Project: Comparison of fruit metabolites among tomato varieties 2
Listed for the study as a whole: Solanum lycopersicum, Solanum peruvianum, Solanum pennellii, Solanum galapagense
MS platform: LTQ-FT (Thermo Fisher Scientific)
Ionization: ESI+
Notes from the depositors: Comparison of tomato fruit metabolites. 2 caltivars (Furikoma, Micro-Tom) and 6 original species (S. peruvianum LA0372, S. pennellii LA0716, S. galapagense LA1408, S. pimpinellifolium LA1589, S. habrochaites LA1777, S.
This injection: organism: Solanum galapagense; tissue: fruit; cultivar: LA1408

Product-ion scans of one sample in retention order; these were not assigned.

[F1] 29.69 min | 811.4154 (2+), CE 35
736.7784 100
680.2404 58
737.4135 30
788.5339 30
1165.5344 22
722.9031 20
680.9898 17
666.4514 13
794.0945 10
1222.5496 9
1164.4856 8
1066.5135 8
1166.6294 7
728.1766 6
793.2977 6
1065.4626 6
802.1135 5
738.1086 4
665.7759 4
995.4667 4
671.5785 4
1223.5900 3
1221.4375 3
994.5401 3
789.4912 3
308.2380 2
1067.5205 2

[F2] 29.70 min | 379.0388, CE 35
310.9948 100
310.0091 32

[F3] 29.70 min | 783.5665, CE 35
521.4136 100
502.2351 88
520.2150 74
765.3793 70
768.2955 57
503.4097 53
548.7839 51
599.7435 51
668.5080 30
571.4908 26
775.2709 20
723.3220 19
740.9218 18
539.5547 14
601.3384 12
736.8697 12
463.5073 9
345.3479 8
407.1833 8
568.3604 7
621.3829 7
509.9294 6
692.8980 5
402.9869 4

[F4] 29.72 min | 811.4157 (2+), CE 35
736.9225 100
680.2336 41
1165.4956 17
722.9482 15
788.3089 13
666.2646 12
680.9528 11
789.0109 9
1222.5764 8
793.6962 7
1164.4727 7
737.9144 6
1066.4041 5
666.9400 5
1166.4819 4
801.9722 4
1065.5886 3
1221.5402 3
1223.6627 3
728.5311 3
727.8273 3
994.4653 3
995.5828 3
308.3139 2
1067.4543 2
794.4606 2

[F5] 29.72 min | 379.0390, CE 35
310.9826 100
309.9904 28

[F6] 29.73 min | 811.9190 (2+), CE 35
737.5099 100
736.7852 60
681.0480 49
788.9979 34
680.2275 27
666.6122 18
1166.5031 17
723.5270 15
794.4646 15
1165.4956 11
1164.5276 8
728.6863 8
1067.4182 7
722.7861 6
1066.3845 6
738.4476 6
1222.7170 5
1167.4541 4
667.5753 4
802.6006 4
1065.5640 4
671.6979 4
1223.5012 4
793.7631 4
996.5572 3
1221.4698 3
994.4890 3
308.1509 3
727.6990 3
995.4460 2
1224.3977 2
627.5740 2

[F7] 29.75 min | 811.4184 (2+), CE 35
736.9023 100
680.1922 38
788.4771 17
1165.5420 16
680.9747 16
723.1216 11
666.1680 8
1222.5790 8
1066.4106 8
1164.7175 7
793.5204 5
727.7510 4
666.9778 4
1166.4384 4
1065.3861 3
801.9278 3
995.4761 3
794.4332 3
737.9748 2
728.4523 2
1223.5764 2
456.2426 2
308.3072 2
994.3039 2
671.5237 2
1221.4523 2

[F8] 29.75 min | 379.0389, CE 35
310.9994 100
310.0361 33

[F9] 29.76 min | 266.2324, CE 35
238.0707 100
201.9999 69
249.1493 48
166.0238 17
174.1068 11
257.9863 10
167.1027 7
248.0154 6
138.1538 4
222.0884 4
194.9646 4
257.0754 4
239.0262 3
223.0500 3
220.1773 3
225.0857 3
175.0745 2
221.1026 2

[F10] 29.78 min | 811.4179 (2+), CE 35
736.9443 100
680.3023 45
788.4794 19
1165.5027 15
666.2817 12
681.0446 10
722.8303 8
737.9472 8
793.5611 7
1222.6477 6
1066.3944 6
1164.5071 5
1166.5278 5
1065.4777 5
728.1028 5
994.5847 4
802.0263 3
995.6560 3
1221.7509 3
308.3069 3
667.0668 3
723.7001 2
671.6108 2
555.5831 2

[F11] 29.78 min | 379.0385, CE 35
311.0092 100
310.1377 43

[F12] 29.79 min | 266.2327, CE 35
237.9240 100
202.1025 55
166.1431 19
249.1810 12
174.1070 10
167.1064 7
222.9040 6
195.0780 5
257.7530 4
138.0920 3
251.2504 3
175.1472 3
238.8008 2

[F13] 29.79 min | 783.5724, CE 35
503.3523 100
502.2885 83
554.0764 58
747.0935 50
520.6010 46
699.3022 45
326.4005 40
700.4609 40
751.2021 31
611.5046 28
444.7398 24
521.2975 22
557.0170 22
753.5015 21
765.9521 19
665.0545 18
671.4216 14
625.0507 13
739.3732 13
639.4222 11
603.0491 11
643.5652 6

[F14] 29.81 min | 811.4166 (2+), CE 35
736.9910 100
680.2527 38
723.0197 14
788.3907 13
1165.5426 13
681.0005 13
666.2005 9
794.0517 8
789.1548 6
1066.4546 6
1222.5896 6
1164.4927 6
1166.5215 5
728.0061 5
1065.5410 4
793.2254 3
1221.4308 3
737.9406 3
308.2592 3
995.3784 2
801.8704 2
728.9753 2
1067.4600 2

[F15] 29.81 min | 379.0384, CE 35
310.9442 100
309.9185 30

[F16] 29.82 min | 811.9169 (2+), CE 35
737.5766 100
736.9147 69
680.9429 52
788.9327 32
680.1630 23
667.0297 18
1166.5876 15
794.1619 14
723.5530 13
1165.5398 12
1223.5425 8
666.1286 8
728.4816 8
1164.5366 7
1066.5472 7
802.4720 5
1067.4968 5
1222.5171 5
722.7081 5
995.6004 4
1167.4762 4
1065.3721 3
308.1980 3
681.8633 3
996.5213 3
994.4266 2

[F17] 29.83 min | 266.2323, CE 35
237.9879 100
202.0773 52
249.1478 28
166.0761 14
167.1469 6
258.2657 5
173.8815 5
221.0387 4
195.0621 4
248.1127 4
223.0192 4
203.1003 3
138.0269 2

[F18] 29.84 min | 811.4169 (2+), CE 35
736.7360 100
680.2175 56
737.5568 32
788.5213 27
1165.5713 19
681.0098 17
666.1320 12
722.7662 10
1164.5923 9
1222.5745 9
1066.4883 8
794.1476 7
1065.5347 6
728.1011 6
1166.5665 6
723.5933 5
793.3120 5
995.4229 4
666.8812 4
1221.5386 4
1223.5840 3
308.3017 3
801.8163 3
1359.7417 2
538.2161 2
994.3997 2
1067.5288 2

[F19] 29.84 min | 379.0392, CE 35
310.9854 100
309.9774 32

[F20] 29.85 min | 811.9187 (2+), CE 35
737.4413 100
680.9313 39
736.6258 30
788.8492 20
680.1468 18
1166.5339 13
723.5353 13
666.9406 11
1165.5597 9
1223.5173 7
794.4948 6
1066.4836 6
1164.5867 6
1067.4860 6
789.5351 6
666.1061 5
722.6970 5
1222.6222 4
728.5299 4
793.7744 4
802.5887 3
1167.5835 3
681.8790 3
995.4407 2
1221.4833 2
738.3849 2
1224.5059 2

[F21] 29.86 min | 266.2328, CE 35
238.1219 100
202.0604 82
249.1316 18
167.1353 13
166.1498 10
174.0797 10
223.0662 6
137.9982 5
257.8195 5
257.0800 5
195.1463 4
222.2023 4
238.9472 3
174.9711 3
251.3051 2

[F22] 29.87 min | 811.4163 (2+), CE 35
736.7579 100
680.2133 47
737.3947 32
788.5490 23
1165.5750 18
722.9866 17
666.4953 14
680.9602 13
793.7286 12
1066.5288 8
1164.5229 8
728.1426 8
1222.5421 7
1166.5492 6
738.0042 5
802.1978 5
1065.4525 4
995.5550 4
1223.4901 3
308.1997 3
671.5472 3
994.5784 3
665.7263 3
1221.6086 2

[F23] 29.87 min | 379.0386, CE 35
310.9721 100
310.0298 34

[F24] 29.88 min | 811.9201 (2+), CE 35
737.4349 100
680.3124 39
681.0487 31
736.6744 26
788.9952 24
1166.5005 15
666.7129 11
723.4810 10
1165.5234 10
794.3524 8
1067.4709 6
802.6263 5
728.5201 5
1164.5132 5
722.7726 4
1222.7002 4
1223.5869 4
1167.5413 4
738.4494 3
793.6614 3
1066.5474 3
996.3851 3
1221.6580 3
995.4189 3
1065.6482 2
665.6194 2
781.1398 2

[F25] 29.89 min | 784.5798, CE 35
504.2351 100
725.7834 79
520.3902 73
742.9444 65
500.2935 61
767.3434 54
766.3957 50
670.1459 37
698.1902 36
471.8881 32
522.1981 31
708.8710 31
492.3401 27
313.3194 24
503.2798 24
502.3533 21
738.1002 20
748.1390 19
352.1446 15
469.1124 15
514.0789 15
533.3306 11
506.3276 9
517.2308 8
645.1237 8
648.4062 7
575.3729 6

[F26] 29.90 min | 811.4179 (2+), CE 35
736.7819 100
680.3951 60
737.4725 30
788.5657 30
1165.4789 19
722.9578 14
666.2640 13
793.6906 13
1164.5267 10
1222.5317 8
1066.4771 8
1166.5017 6
1065.4119 6
728.5094 6
727.7833 5
995.5074 4
1221.5845 4
994.5044 4
681.4180 4
794.6028 4
802.0583 3
667.1356 3
308.2224 3
538.3502 3
658.0622 2

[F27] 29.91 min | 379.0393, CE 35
310.9798 100
309.9952 33

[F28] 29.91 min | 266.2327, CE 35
238.0580 100
202.0001 54
249.1414 11
257.9754 11
167.1291 5
194.9921 4
220.1488 4
166.0464 4
173.9987 3
238.8815 3
248.2357 3
223.0991 2
225.0181 2

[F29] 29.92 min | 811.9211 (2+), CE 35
737.5336 100
680.6910 46
736.7720 41
788.8262 16
667.0352 15
794.0712 14
1165.6624 14
723.6585 13
1166.6077 13
681.3439 11
679.8329 10
666.2101 8
1223.5096 8
789.5429 7
722.8141 7
1067.4958 7
1222.4999 6
1164.6312 5
1066.5872 5
728.7188 5
1065.6750 5
802.4149 4
1167.5201 3
996.4304 3
738.4919 3
308.2568 3
672.1477 2
727.7690 2
995.4773 2

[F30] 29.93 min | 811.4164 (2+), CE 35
736.7906 100
680.2196 55
737.4814 36
788.5095 23
1165.5339 19
680.8962 16
722.8183 15
666.2189 15
794.0412 10
1066.4919 10
1164.4172 9
1222.5198 7
802.1436 6
1166.5212 6
1065.3787 5
728.3002 5
793.2438 5
723.5351 5
995.4277 4
666.9883 3
308.2797 3
1221.5443 3
727.6887 3
728.9782 2
1223.4932 2
789.4891 2
681.6088 2

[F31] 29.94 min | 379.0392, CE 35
310.9466 100
310.0529 37

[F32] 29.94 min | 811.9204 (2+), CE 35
737.4755 100
680.9488 46
736.7604 40
789.0356 27
680.1479 21
1166.5209 14
1165.5254 12
723.2639 11
794.4550 9
666.9026 8
1067.4432 7
666.2764 7
1223.5487 6
728.6020 6
1222.7433 6
793.7948 5
1164.5347 5
802.6224 5
1066.4976 4
724.1044 3
738.4214 3
995.4948 3
996.5376 3
1065.5576 3
667.6404 3
308.3466 3
722.5143 3
1224.5554 3
1167.5659 2
682.2061 2

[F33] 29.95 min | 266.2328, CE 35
237.9483 100
202.0271 50
249.1389 23
173.9735 9
166.0379 8
248.2290 7
258.1563 5
167.1282 4
220.0571 3
222.9774 3
175.1314 3
203.1695 2

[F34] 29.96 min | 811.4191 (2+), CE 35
736.7708 100
680.2273 55
737.4924 37
788.4802 25
1165.4485 20
680.9785 15
666.4491 15
722.7793 13
793.6585 11
1164.4731 11
1222.5696 10
1066.4990 9
728.1393 8
1166.5441 7
723.4490 6
1065.4492 5
995.3514 4
802.5394 4
665.7435 3
308.2996 3
1223.5168 3
801.8928 3
1221.5730 3
789.3914 3
994.4077 3
794.4055 3
439.0565 2
1067.5227 2
1137.2556 2
1359.9429 2
780.7698 2

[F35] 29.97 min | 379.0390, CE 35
310.9679 100
309.9799 34

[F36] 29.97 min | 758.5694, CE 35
502.3284 100
496.3031 95
478.4207 95
676.4401 49
281.0353 35
595.1630 29
421.8841 29
740.2131 28
715.3477 21
575.3297 18
448.2384 17
596.5405 17
348.6569 16
731.3876 15
587.0028 15
428.7498 15
654.3065 12
617.4585 12
736.5276 12
521.3492 12
598.2199 12
701.4879 11
573.9243 11
684.3390 10
481.2764 7
568.6201 6
497.3690 5

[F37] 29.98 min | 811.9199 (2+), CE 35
737.4496 100
680.7573 47
736.6538 29
789.0549 19
723.2444 15
1166.5544 13
666.9672 12
679.9940 11
1165.5920 9
794.5311 8
681.6973 7
666.2004 7
793.7829 6
1067.4412 5
1223.5851 5
728.4860 5
1164.5535 4
1066.4536 4
802.5925 3
1222.6371 3
723.9805 3
738.4026 3
1167.6265 3
996.5909 3
995.5063 3
788.3903 3
1065.5181 2

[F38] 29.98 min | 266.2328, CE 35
238.0594 100
202.1104 52
249.1914 40
248.2494 13
166.1062 10
167.1071 7
174.0614 7
138.1490 5
258.2750 4
225.2003 4
220.8053 4
223.1079 3
203.0491 3
230.1536 3
178.1034 3
195.0807 2

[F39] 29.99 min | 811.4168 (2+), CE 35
736.8180 100
680.2468 52
737.5547 23
788.5247 22
1165.5059 17
723.0671 14
680.9759 13
793.7065 12
666.2615 10
1164.5332 7
1222.5645 6
1166.4751 6
1066.5659 6
802.1924 5
1221.7732 4
667.0975 4
1065.4902 4
994.4565 4
995.4526 4
728.3704 4
308.2637 3
794.5617 2
727.7451 2
456.2371 2

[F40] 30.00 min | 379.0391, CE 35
310.9378 100
309.9848 31
